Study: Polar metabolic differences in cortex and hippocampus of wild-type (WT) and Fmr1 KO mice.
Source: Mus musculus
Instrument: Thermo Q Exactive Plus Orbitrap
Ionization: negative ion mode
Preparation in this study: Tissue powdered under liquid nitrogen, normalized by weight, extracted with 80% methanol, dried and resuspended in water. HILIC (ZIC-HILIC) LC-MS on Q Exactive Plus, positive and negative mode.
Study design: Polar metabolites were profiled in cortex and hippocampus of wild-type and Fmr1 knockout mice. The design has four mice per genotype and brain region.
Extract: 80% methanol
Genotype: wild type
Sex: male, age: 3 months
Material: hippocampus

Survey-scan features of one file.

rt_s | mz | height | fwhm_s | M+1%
595 | 333.059 | 4.7e5 | 26 | -
596 | 78.958 | 1.2e7 | 13 | -
596 | 135.029 | 3.5e6 | 9 | -
596 | 94.979 | 1.9e6 | 13 | -
596 | 289.033 | 6.4e5 | 13 | 13
598 | 334.880 | 1.1e6 | 13 | 5
598 | 87.007 | 3.6e5 | 7 | -
598 | 88.039 | 3.4e5 | 16 | -
599 | 402.995 | 1.9e6 | 17 | 11
599 | 199.001 | 3.7e5 | 17 | -
600 | 254.913 | 2.0e6 | 11 | -
600 | 236.902 | 1.8e6 | 12 | -
600 | 560.141 | 1.6e6 | 11 | 21
600 | 319.044 | 5.3e5 | 13 | 11
601 | 96.968 | 1.4e7 | 10 | -
601 | 321.063 | 1.4e6 | 11 | 11
601 | 161.045 | 1.3e6 | 10 | -
601 | 535.037 | 7.0e5 | 12 | 16
601 | 128.034 | 6.2e5 | 16 | -
601 | 320.067 | 3.7e5 | 10 | -
602 | 179.055 | 1.5e7 | 17 | 7
602 | 565.048 | 1.5e7 | 14 | 18
604 | 174.946 | 1.3e6 | 14 | -
604 | 277.033 | 1.1e6 | 10 | 9
605 | 395.064 | 9.8e5 | 12 | 13
606 | 102.055 | 9.2e5 | 26 | -
606 | 88.039 | 4.4e5 | 19 | -
607 | 401.060 | 5.9e6 | 15 | 12
607 | 473.081 | 6.8e5 | 13 | 18
608 | 303.083 | 2.8e7 | 24 | 12
608 | 285.073 | 1.6e7 | 26 | 12
608 | 135.029 | 6.4e6 | 19 | 5
608 | 184.985 | 2.9e6 | 29 | 4
608 | 128.034 | 1.2e6 | 23 | -
608 | 146.045 | 6.3e5 | 29 | 9
608 | 461.027 | 3.6e5 | 24 | -
608 | 115.075 | 3.5e5 | 10 | -
608 | 443.016 | 9.1e5 | 26 | 14
609 | 207.014 | 8.3e5 | 24 | 8
609 | 106.040 | 4.7e5 | 6 | -
614 | 362.051 | 8.4e6 | 20 | 11
616 | 78.958 | 2.3e6 | 12 | -
616 | 96.008 | 3.6e5 | 6 | -
618 | 102.055 | 7.6e5 | 36 | 6
618 | 490.080 | 4.0e5 | 22 | -
619 | 89.023 | 3.8e6 | 10 | -
619 | 174.040 | 2.2e6 | 6 | -
619 | 175.024 | 7.4e5 | 6 | -
619 | 115.075 | 3.6e5 | 102 | -
621 | 106.040 | 4.4e5 | 7 | -
621 | 143.107 | 3.4e5 | 10 | -
622 | 489.077 | 2.3e6 | 22 | -
622 | 607.175 | 6.2e5 | 20 | 28
622 | 563.113 | 1.0e6 | 23 | 19
624 | 275.089 | 5.8e5 | 21 | -
627 | 89.023 | 3.3e6 | 9 | -
627 | 174.040 | 2.0e6 | 6 | -
627 | 175.024 | 7.4e5 | 6 | -
628 | 205.035 | 1.0e6 | 22 | 8
631 | 241.012 | 3.9e5 | 16 | -
634 | 289.068 | 7.9e5 | 13 | -
634 | 271.057 | 6.0e5 | 13 | 11
634 | 471.066 | 3.5e5 | 13 | 15
637 | 78.958 | 1.8e6 | 7 | -
638 | 259.022 | 3.4e6 | 39 | -
640 | 106.040 | 7.2e5 | 7 | -
640 | 353.004 | 1.0e6 | 18 | -
641 | 89.023 | 3.2e6 | 9 | -
643 | 78.958 | 1.9e6 | 6 | -
643 | 88.039 | 3.7e5 | 6 | -
645 | 166.974 | 9.6e5 | 22 | -
645 | 107.035 | 3.4e5 | 17 | -
647 | 611.145 | 6.2e6 | 20 | 26
647 | 174.040 | 3.6e6 | 9 | 6
647 | 78.958 | 1.8e6 | 12 | -
647 | 175.024 | 9.9e5 | 6 | -
647 | 106.040 | 8.3e5 | 10 | -
647 | 236.023 | 5.7e5 | 16 | -
647 | 124.006 | 5.3e5 | 10 | -
647 | 305.069 | 1.1e6 | 20 | -
648 | 244.952 | 3.6e5 | 19 | -
649 | 633.128 | 3.4e5 | 19 | 23
654 | 261.073 | 6.9e5 | 16 | 10
654 | 247.057 | 3.8e5 | 18 | -
660 | 89.023 | 3.3e6 | 10 | -
660 | 94.979 | 1.9e6 | 58 | -
660 | 442.017 | 3.4e6 | 19 | -
663 | 76.969 | 7.2e5 | 123 | -
663 | 443.021 | 3.8e5 | 19 | 27
666 | 294.993 | 4.6e5 | 20 | 6
666 | 143.107 | 3.5e5 | 48 | 11
667 | 89.023 | 3.0e6 | 4 | -
667 | 94.979 | 2.2e6 | 175 | -
667 | 93.033 | 1.4e6 | 42 | -
669 | 191.019 | 3.0e7 | 23 | 7
669 | 111.007 | 3.7e6 | 22 | 6
669 | 96.959 | 2.0e6 | 23 | -
669 | 173.008 | 9.1e5 | 22 | 7
669 | 174.040 | 6.9e5 | 4 | -
669 | 85.028 | 3.4e5 | 16 | -
670 | 129.018 | 6.6e5 | 22 | -
672 | 138.970 | 7.1e5 | 22 | -
673 | 89.023 | 3.1e6 | 6 | -
673 | 102.055 | 7.4e5 | 121 | -
676 | 106.040 | 6.0e5 | 20 | 7
678 | 78.958 | 7.2e5 | 57 | -
679 | 205.035 | 9.1e5 | 19 | 8
679 | 230.529 | 7.1e5 | 21 | 5
680 | 462.067 | 1.1e6 | 20 | -
680 | 604.070 | 6.6e5 | 18 | -
683 | 174.040 | 1.8e6 | 6 | 7
683 | 175.024 | 6.8e5 | 6 | -
691 | 106.040 | 5.7e5 | 12 | -
694 | 89.023 | 2.7e6 | 6 | -
694 | 174.040 | 1.8e6 | 6 | 6
694 | 175.024 | 6.7e5 | 6 | -
694 | 124.006 | 5.0e5 | 6 | -
699 | 89.023 | 2.9e6 | 10 | -
699 | 338.989 | 1.1e6 | 21 | 7
704 | 106.040 | 1.3e6 | 9 | 6
704 | 107.035 | 6.2e5 | 13 | -
704 | 109.039 | 3.5e5 | 12 | -
707 | 320.978 | 4.0e5 | 17 | -
718 | 89.023 | 2.2e6 | 4 | -
718 | 106.040 | 1.2e6 | 12 | -
718 | 521.984 | 5.1e5 | 19 | 13
720 | 129.018 | 4.7e5 | 20 | -
723 | 76.969 | 6.8e5 | 10 | -
724 | 106.040 | 9.1e5 | 6 | -
726 | 107.035 | 3.5e5 | 10 | -
736 | 89.023 | 2.4e6 | 9 | -
737 | 106.040 | 1.2e6 | 7 | -
737 | 132.056 | 3.5e5 | 17 | 7
739 | 93.033 | 1.2e6 | 25 | -
739 | 172.957 | 6.9e5 | 38 | -
739 | 96.968 | 5.2e5 | 7 | -
742 | 106.040 | 1.5e6 | 15 | 6
750 | 76.969 | 7.7e5 | 23 | -
753 | 89.023 | 2.5e6 | 19 | -
756 | 145.097 | 2.4e6 | 25 | 7
756 | 240.051 | 6.5e5 | 15 | 12
756 | 342.044 | 3.4e5 | 17 | 13
758 | 320.062 | 3.0e6 | 15 | 13
758 | 302.052 | 2.2e6 | 15 | 13
758 | 96.968 | 4.3e5 | 9 | -
762 | 78.958 | 3.4e5 | 4 | -
765 | 76.969 | 7.7e5 | 17 | -
768 | 89.023 | 2.4e6 | 13 | -
768 | 78.958 | 3.5e5 | 7 | -
774 | 96.968 | 3.9e5 | 4 | -
774 | 78.958 | 3.4e5 | 4 | -
775 | 76.969 | 7.8e5 | 6 | -
781 | 131.081 | 4.9e5 | 7 | -
782 | 89.023 | 2.6e6 | 4 | -
782 | 96.968 | 3.7e5 | 9 | -
785 | 106.040 | 1.2e6 | 9 | -
787 | 96.968 | 3.5e5 | 4 | -
788 | 93.033 | 1.2e6 | 58 | -
790 | 102.055 | 5.5e5 | 16 | -
791 | 131.081 | 9.7e5 | 15 | -
791 | 76.969 | 7.8e5 | 29 | -
793 | 173.103 | 3.2e6 | 25 | -
793 | 106.040 | 1.2e6 | 6 | -
793 | 132.056 | 3.5e5 | 6 | -
797 | 115.075 | 3.5e5 | 6 | -
798 | 89.023 | 2.2e6 | 19 | -
798 | 154.946 | 8.8e5 | 71 | -
800 | 107.035 | 3.7e5 | 6 | -
806 | 106.040 | 1.9e6 | 7 | 5
806 | 107.035 | 8.6e5 | 6 | -
806 | 132.056 | 4.9e5 | 6 | -
806 | 109.039 | 4.3e5 | 9 | -
806 | 145.051 | 3.5e5 | 7 | -
819 | 106.040 | 1.0e6 | 6 | -
819 | 107.035 | 5.0e5 | 6 | -
820 | 166.053 | 3.4e5 | 10 | -
823 | 89.023 | 2.1e6 | 7 | -
823 | 102.055 | 5.7e5 | 23 | -
835 | 166.053 | 3.4e5 | 7 | -
839 | 107.035 | 6.8e5 | 7 | -
839 | 132.056 | 4.0e5 | 13 | 8
847 | 93.033 | 1.1e6 | 6 | -
847 | 106.040 | 1.0e6 | 12 | -
847 | 76.969 | 6.9e5 | 10 | -
848 | 166.053 | 3.4e5 | 10 | -
852 | 93.033 | 1.1e6 | 20 | -
855 | 89.023 | 1.8e6 | 15 | -
863 | 106.040 | 8.2e5 | 9 | -
863 | 166.053 | 3.5e5 | 10 | -
864 | 89.023 | 1.9e6 | 15 | -
868 | 106.040 | 6.7e5 | 7 | -
868 | 166.053 | 3.7e5 | 10 | -
873 | 93.033 | 1.1e6 | 6 | -
877 | 106.040 | 1.1e6 | 4 | -
883 | 115.075 | 3.6e5 | 15 | -
886 | 106.040 | 8.8e5 | 15 | -
889 | 89.023 | 2.1e6 | 12 | -
889 | 102.055 | 5.8e5 | 50 | -
895 | 166.053 | 3.6e5 | 12 | -
896 | 93.033 | 1.2e6 | 23 | -
